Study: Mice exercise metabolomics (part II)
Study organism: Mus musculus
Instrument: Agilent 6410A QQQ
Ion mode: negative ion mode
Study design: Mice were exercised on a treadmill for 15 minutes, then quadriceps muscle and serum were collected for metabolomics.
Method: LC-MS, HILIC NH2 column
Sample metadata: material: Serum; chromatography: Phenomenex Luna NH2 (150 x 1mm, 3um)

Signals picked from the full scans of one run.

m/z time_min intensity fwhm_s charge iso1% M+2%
687.058 17.69 1.2e3 7 - - -
633.917 17.69 8.3e2 6 - - -
136.894 17.70 3.8e3 8 - - -
482.009 17.70 1.3e3 6 - - -
195.908 17.70 1.2e3 6 - - -
725.109 17.70 9.6e2 4 - - -
1104.542 17.70 9.1e2 5 1 59 -
435.984 17.72 2.6e3 6 - - -
559.276 17.72 2.1e3 8 1 30 -
437.979 17.72 1.2e3 7 - - -
135.897 17.72 1.2e3 8 - - -
617.317 17.72 1.1e3 8 - - -
116.929 17.72 1.0e3 7 - - -
307.081 17.72 9.6e2 9 - - -
138.941 17.72 9.1e2 24 - - -
176.047 17.72 8.9e2 26 - - -
136.935 17.74 1.6e3 17 - - -
545.263 17.74 1.2e3 7 - - -
631.336 17.74 1.0e3 7 - - -
258.921 17.74 8.8e2 23 - - -
433.296 17.75 1.0e3 27 - - -
287.913 17.75 1.0e3 4 - - -
192.958 17.75 7.8e2 5 - - -
629.355 17.77 1.9e3 6 1 38 -
285.102 17.77 8.1e2 23 - - -
170.834 17.79 1.7e3 10 - - -
195.813 17.79 1.6e3 14 - - -
208.071 17.79 8.3e2 8 - - -
134.867 17.80 2.1e3 8 - - -
197.810 17.80 2.1e3 14 - - -
134.925 17.80 2.1e3 7 - - -
132.870 17.80 2.0e3 13 - - -
199.806 17.80 1.4e3 11 - - -
160.844 17.80 1.4e3 12 - - -
250.979 17.80 1.3e3 6 - - -
292.889 17.80 9.9e2 7 - - -
257.819 17.80 9.6e2 9 - - -
310.900 17.80 9.3e2 10 - - -
233.926 17.82 1.7e3 12 - - -
487.285 17.82 1.6e3 13 - - -
162.840 17.82 1.3e3 13 - - -
172.833 17.82 1.3e3 10 - - -
236.867 17.82 8.4e2 11 - - -
364.891 17.82 8.3e2 15 - - -
249.038 17.84 3.3e3 12 - - -
345.091 17.84 1.0e3 12 - - -
325.023 17.85 1.5e3 13 - - -
339.037 17.85 1.1e3 14 - - -
250.983 17.85 1.0e3 9 - - -
60.996 17.85 1.0e3 11 - - -
489.278 17.85 9.2e2 7 - - -
274.054 17.87 1.3e3 12 - - -
272.875 17.87 9.0e2 12 - - -
327.018 17.87 8.3e2 15 - - -
775.358 17.92 1.3e3 9 2 101 -
466.998 17.94 2.6e3 27 - - -
275.090 17.94 1.7e3 8 - - -
496.892 17.94 1.1e3 12 - - -
494.905 17.94 8.3e2 22 - - -
594.861 17.94 8.1e2 10 - - -
442.956 17.95 3.3e3 29 1 17 -
261.073 17.95 2.8e3 6 - - -
520.929 17.97 2.3e3 15 1 12 20
484.976 17.97 1.5e3 26 - - -
406.000 17.97 8.1e2 20 - - -
556.905 17.99 1.2e3 12 - - -
423.969 17.99 1.2e3 11 - - -
853.000 18.00 1.9e3 23 1 31 -
229.037 18.00 1.8e3 7 - - -
143.109 18.00 9.8e2 42 - - -
791.001 18.02 2.0e3 23 - - -
192.992 18.02 1.3e3 6 - - -
828.957 18.02 1.2e3 24 - - -
793.999 18.02 8.9e2 22 1 69 -
868.973 18.04 3.2e3 17 1 35 28
541.101 18.04 1.7e3 16 - - -
234.916 18.04 1.3e3 10 - - -
483.976 18.05 1.3e3 19 - - -
807.979 18.05 1.3e3 19 - - -
809.969 18.05 1.1e3 22 - - -
156.992 18.05 8.6e2 13 - - -
844.931 18.07 1.6e3 24 1 44 83
559.067 18.07 1.6e3 22 1 39 -
562.962 18.07 1.3e3 17 - - -
906.930 18.07 1.3e3 18 - - -
890.954 18.07 8.6e2 15 - - -
445.212 18.07 8.0e2 9 - - -
1179.035 18.09 1.1e3 10 1 51 -
505.988 18.09 1.0e3 20 - - -
808.965 18.10 3.4e3 21 - - -
1157.001 18.10 2.9e3 18 1 47 45
1141.030 18.10 2.4e3 18 1 50 33
792.995 18.10 2.4e3 23 - - -
96.970 18.10 1.3e3 11 - - -
1093.078 18.10 9.0e2 13 - - -
806.978 18.12 3.7e3 23 - - -
446.969 18.12 2.1e3 11 - - -
192.991 18.12 1.8e3 14 - - -
447.014 18.12 1.4e3 11 - - -
423.966 18.12 1.3e3 14 - - -
810.982 18.12 9.0e2 19 - - -
256.236 18.12 8.6e2 10 - - -
421.976 18.14 2.1e3 24 - - -
1063.617 18.14 9.4e2 10 - - -
736.046 18.15 2.1e3 19 - - -
577.060 18.15 1.7e3 13 1 26 -
737.045 18.15 1.7e3 14 - - -
926.043 18.15 1.6e3 14 2 65 -
797.009 18.15 1.1e3 14 - - -
699.094 18.15 8.4e2 15 - - -
1125.051 18.15 8.0e2 21 - - -
1081.588 18.17 3.5e3 11 1 46 -
719.056 18.17 2.5e3 17 - - -
446.979 18.17 2.1e3 9 - - -
1100.065 18.17 1.5e3 12 2 87 -
1092.077 18.17 1.2e3 12 2 76 -
177.042 18.17 8.0e2 21 - - -
907.067 18.19 3.2e3 13 2 81 -
150.981 18.19 2.6e3 19 - - -
1073.100 18.19 2.1e3 10 2 70 -
708.152 18.19 1.6e3 8 - - -
138.982 18.19 1.5e3 22 - - -
757.041 18.19 1.5e3 16 - - -
899.080 18.19 1.3e3 16 2 74 -
1087.097 18.19 1.3e3 16 - - -
564.953 18.19 9.8e2 17 - - -
173.015 18.20 2.3e3 20 - - -
967.002 18.20 2.1e3 201 1 23 -
360.107 18.20 1.7e3 10 - - -
918.056 18.20 1.4e3 12 2 63 -
1054.123 18.20 1.1e3 10 2 78 -
1089.082 18.20 8.3e2 17 - - -
350.053 18.22 2.8e3 7 - - -
711.096 18.22 1.6e3 6 1 37 -
401.062 18.22 1.5e3 7 - - -
654.126 18.22 1.5e3 17 - - -
815.043 18.22 1.3e3 23 - - -
155.049 18.22 1.1e3 7 - - -
739.050 18.22 1.1e3 20 - - -
693.085 18.24 2.4e3 8 - - -
451.015 18.24 1.8e3 24 - - -
703.072 18.24 1.5e3 19 - - -
138.984 18.24 1.5e3 4 - - -
146.049 18.24 1.2e3 8 - - -
136.034 18.24 1.0e3 21 - - -
290.073 18.25 1.7e3 7 - - -
766.161 18.25 1.2e3 8 1 47 -
336.018 18.25 1.1e3 7 - - -
457.110 18.25 7.9e2 9 - - -
194.909 18.29 1.6e3 9 - - -
298.073 18.29 1.6e3 6 - - -
496.897 18.29 9.0e2 20 - - -
665.069 18.29 8.2e2 6 - - -
291.076 18.29 7.9e2 7 - - -
207.074 18.32 3.5e3 6 - - -
134.895 18.32 1.3e3 19 - - -
229.018 18.32 9.6e2 16 - - -
261.064 18.34 1.2e3 8 - - -
433.299 18.34 8.3e2 8 - - -
138.943 18.35 9.3e2 15 - - -
189.042 18.35 8.5e2 16 - - -
174.953 18.37 2.3e3 16 - - -
325.022 18.37 2.0e3 19 - - -
233.927 18.37 1.9e3 19 - - -
195.814 18.37 1.8e3 20 - - -
339.038 18.37 1.3e3 17 - - -
268.902 18.37 1.0e3 6 - - -
336.902 18.37 8.2e2 9 - - -
274.056 18.39 1.5e3 12 - - -
134.900 18.39 1.4e3 9 - - -
176.049 18.39 1.2e3 12 - - -
366.888 18.39 7.8e2 19 - - -
160.845 18.40 1.4e3 22 - - -
236.863 18.42 8.4e2 12 - - -
234.924 18.44 2.0e3 17 - - -
487.285 18.44 2.0e3 137 - - -
210.998 18.44 1.2e3 8 - - -
209.937 18.44 9.8e2 12 - - -
274.053 18.45 1.5e3 17 - - -
292.894 18.45 1.3e3 17 - - -
258.920 18.47 1.8e3 15 - - -
261.057 18.47 1.3e3 12 - - -
287.915 18.47 1.2e3 18 - - -
312.906 18.47 9.8e2 20 - - -
214.916 18.47 8.2e2 12 - - -
258.924 18.49 1.7e3 17 - - -
310.902 18.49 1.1e3 16 - - -
173.960 18.49 9.9e2 26 - - -
60.995 18.49 7.9e2 30 - - -
229.013 18.50 1.2e3 11 - - -
345.092 18.50 1.1e3 16 - - -
662.155 18.50 1.1e3 7 1 35 -
114.928 18.52 8.7e2 28 - - -
219.848 18.52 8.0e2 13 - - -
197.809 18.54 1.9e3 15 - - -
250.981 18.54 9.8e2 15 - - -
199.807 18.55 9.1e2 19 - - -
171.139 18.55 8.9e2 20 - - -
258.926 18.57 1.7e3 7 - - -
386.995 18.57 8.6e2 10 - - -
205.038 18.59 1.4e3 10 - - -
134.897 18.59 1.4e3 20 - - -
116.962 18.59 8.1e2 27 - - -
742.065 18.60 8.8e2 8 - - -
300.018 18.60 8.3e2 14 - - -
199.048 18.62 9.1e2 10 - - -
130.024 18.62 8.2e2 9 - - -
372.972 18.64 3.2e3 10 - - -
154.998 18.64 1.3e3 12 - - -
539.067 18.64 1.0e3 9 - - -
134.037 18.64 1.0e3 10 - - -
301.014 18.65 2.9e3 13 - - -
87.011 18.65 2.8e3 11 - - -
147.031 18.65 2.6e3 9 - - -
228.978 18.65 2.4e3 8 - - -
132.939 18.65 1.7e3 96 - - -
196.038 18.65 1.3e3 12 - - -
152.046 18.65 8.1e2 8 - - -
147.034 18.67 2.6e3 12 - - -
579.027 18.67 1.8e3 9 - - -
179.032 18.67 1.0e3 12 - - -
371.978 18.67 8.3e2 10 - - -
424.098 18.67 8.3e2 14 - - -
425.094 18.69 3.0e3 13 1 27 -
248.974 18.69 2.4e3 45 - - -
295.996 18.69 2.2e3 13 - - -
417.095 18.69 1.1e3 12 - - -
373.973 18.69 9.5e2 15 - - -
371.973 18.69 8.3e2 15 - - -
410.081 18.70 1.2e3 15 - - -
157.126 18.72 1.3e3 40 - - -
199.807 18.77 1.2e3 21 - - -
250.978 18.82 8.9e2 12 - - -
261.057 18.82 7.8e2 11 - - -
255.826 18.84 1.0e3 10 - - -
85.031 18.85 3.1e3 9 - - -
229.014 18.87 9.5e2 41 - - -
372.971 18.89 9.7e2 20 - - -
138.943 18.89 9.6e2 81 - - -
170.905 18.89 8.8e2 7 - - -
214.916 18.89 8.0e2 7 - - -
162.841 18.90 1.6e3 47 - - -
285.101 18.90 9.1e2 20 - - -
336.899 18.94 1.2e3 35 - - -
250.980 18.94 1.0e3 7 - - -
157.126 18.97 1.5e3 70 - - -
470.258 18.99 8.4e2 26 - - -
249.040 19.00 2.8e3 20 - - -
174.955 19.00 2.1e3 16 - - -
274.055 19.00 1.4e3 75 - - -
433.297 19.02 1.1e3 78 - - -
198.955 19.02 8.0e2 50 - - -
274.054 19.04 1.3e3 26 - - -
214.914 19.04 1.1e3 8 - - -
115.078 19.05 7.8e2 54 - - -
173.959 19.07 1.2e3 7 - - -
196.910 19.09 1.0e3 19 - - -
366.889 19.09 9.6e2 20 - - -
297.825 19.09 8.8e2 38 - - -
289.912 19.09 8.5e2 20 - - -
248.045 19.10 1.0e3 18 - - -
143.110 19.12 8.5e2 36 - - -
348.050 19.14 1.5e3 12 - - -
261.059 19.14 1.2e3 18 - - -
212.932 19.14 7.9e2 9 - - -
194.911 19.15 1.1e3 10 - - -
293.997 19.15 9.6e2 9 - - -
256.237 19.17 8.4e2 28 - - -
234.924 19.20 2.6e3 45 - - -
255.827 19.20 1.3e3 16 - - -
219.849 19.20 9.3e2 33 - - -
248.049 19.20 8.9e2 16 - - -
248.974 19.22 2.4e3 25 - - -
233.926 19.24 2.6e3 29 - - -
327.019 19.24 1.0e3 16 - - -
116.963 19.24 8.6e2 43 - - -
261.062 19.25 1.1e3 8 - - -
229.019 19.25 8.9e2 8 - - -
233.928 19.29 2.5e3 32 - - -
167.980 19.29 1.6e3 5 - - -
78.962 19.29 8.8e2 8 - - -
396.866 19.30 8.1e2 35 - - -
489.280 19.32 1.0e3 64 - - -
402.997 19.32 9.6e2 10 - - -
207.074 19.34 3.8e3 32 - - -
248.045 19.34 9.1e2 10 - - -
249.038 19.37 2.4e3 55 - - -
325.021 19.37 2.1e3 101 - - -
214.916 19.37 1.3e3 23 - - -
310.904 19.39 1.5e3 42 - - -
261.058 19.39 1.3e3 20 - - -
345.094 19.39 1.2e3 7 - - -
250.980 19.39 1.0e3 21 - - -
143.108 19.39 1.0e3 9 - - -
336.899 19.40 1.8e3 37 - - -
285.101 19.40 9.2e2 13 - - -
136.939 19.42 2.3e3 40 - - -
155.951 19.42 9.4e2 5 - - -
346.056 19.45 2.2e3 8 - - -
537.912 19.45 1.7e3 8 - - -
483.981 19.45 1.3e3 9 - - -
158.927 19.45 1.1e3 8 - - -
348.050 19.45 8.0e2 29 - - -
408.016 19.45 7.9e2 7 - - -
346.061 19.47 2.3e3 8 - - -
499.956 19.47 2.2e3 9 1 13 64
504.000 19.47 1.7e3 10 - - -
853.053 19.47 1.5e3 6 - - -
173.963 19.47 1.4e3 7 - - -
521.939 19.47 1.3e3 9 - - -
539.908 19.47 1.0e3 10 - - -
134.899 19.49 9.7e2 9 - - -
192.024 19.49 9.6e2 16 - - -
891.006 19.49 8.4e2 6 - - -
561.954 19.49 8.4e2 8 - - -
292.892 19.54 2.1e3 17 - - -
141.019 19.54 9.6e2 61 - - -
194.909 19.55 1.4e3 16 - - -
283.267 19.57 1.8e3 73 - - -
345.091 19.57 1.0e3 19 - - -
385.001 19.57 8.2e2 9 - - -
197.809 19.59 1.8e3 7 - - -
255.823 19.59 1.2e3 6 - - -
258.924 19.62 2.9e3 50 - - -
418.112 19.62 2.3e3 8 - - -
209.938 19.62 1.6e3 23 - - -
197.810 19.65 2.2e3 27 - - -
489.279 19.67 1.2e3 40 - - -
199.810 19.69 9.9e2 13 - - -
143.112 19.69 8.5e2 12 - - -
294.994 19.70 1.5e3 15 - - -
268.903 19.70 1.3e3 101 - - -
348.044 19.70 8.2e2 12 - - -
461.274 19.70 8.0e2 75 - - -
234.928 19.74 2.7e3 21 - - -
336.902 19.74 2.3e3 8 - - -
396.865 19.74 1.0e3 17 - - -
248.043 19.74 8.6e2 10 - - -
255.824 19.75 1.5e3 57 - - -
339.039 19.75 9.8e2 28 - - -
229.014 19.75 8.3e2 12 - - -
345.089 19.77 8.5e2 16 - - -
335.903 19.77 8.2e2 48 - - -
155.948 19.79 8.7e2 21 - - -
221.844 19.85 8.0e2 32 - - -
330.922 19.87 1.2e3 10 - - -
214.915 19.89 1.4e3 12 - - -
287.914 19.90 2.3e3 62 - - -
157.127 19.90 1.3e3 8 - - -
380.016 19.90 1.3e3 7 - - -
160.844 19.92 1.8e3 65 - - -
132.939 19.92 1.5e3 34 - - -
257.821 19.92 1.4e3 65 - - -
219.848 19.92 1.1e3 29 - - -
256.238 19.92 8.6e2 56 - - -
197.042 19.94 8.2e2 7 - - -
234.924 19.95 2.8e3 30 - - -
199.806 19.95 1.1e3 66 - - -
294.994 19.97 1.2e3 18 - - -
285.100 19.97 8.1e2 40 - - -
489.276 19.99 9.2e2 12 - - -
143.108 19.99 9.1e2 19 - - -
138.941 19.99 8.6e2 45 - - -
345.008 20.00 2.2e3 6 - - -
289.911 20.04 1.2e3 48 - - -
134.897 20.07 1.1e3 28 - - -
338.899 20.09 8.0e2 16 - - -
258.923 20.10 3.8e3 41 - - -
462.066 20.10 1.4e3 7 - - -
219.846 20.10 1.1e3 11 - - -
197.810 20.14 2.2e3 39 - - -
248.974 20.17 2.0e3 41 - - -
196.906 20.17 1.3e3 68 - - -
176.047 20.17 1.0e3 9 - - -
212.928 20.17 8.5e2 26 - - -
234.926 20.20 3.0e3 13 - - -
211.934 20.20 9.6e2 89 - - -
197.043 20.22 7.8e2 26 - - -
292.893 20.25 2.8e3 67 - - -
195.813 20.25 2.0e3 67 - - -
339.033 20.25 1.0e3 4 - - -
193.056 20.25 7.9e2 18 - - -
327.018 20.27 9.8e2 34 - - -
233.926 20.29 3.3e3 68 - - -
433.297 20.30 1.0e3 54 - - -
162.840 20.32 1.4e3 22 - - -
908.169 20.32 8.8e2 10 - - -
705.993 20.32 8.2e2 24 - - -
270.894 20.32 7.8e2 14 - - -
982.996 20.34 1.7e3 238 1 24 -
176.047 20.34 1.2e3 20 - - -
274.882 20.34 8.2e2 26 - - -
749.249 20.35 1.0e3 9 - - -
364.891 20.37 2.8e3 63 - - -
157.125 20.37 1.2e3 31 - - -
311.908 20.39 1.0e3 35 - - -
214.915 20.40 1.8e3 18 - - -
314.907 20.40 1.3e3 57 - - -
299.820 20.40 9.4e2 19 - - -
259.922 20.40 8.2e2 54 - - -
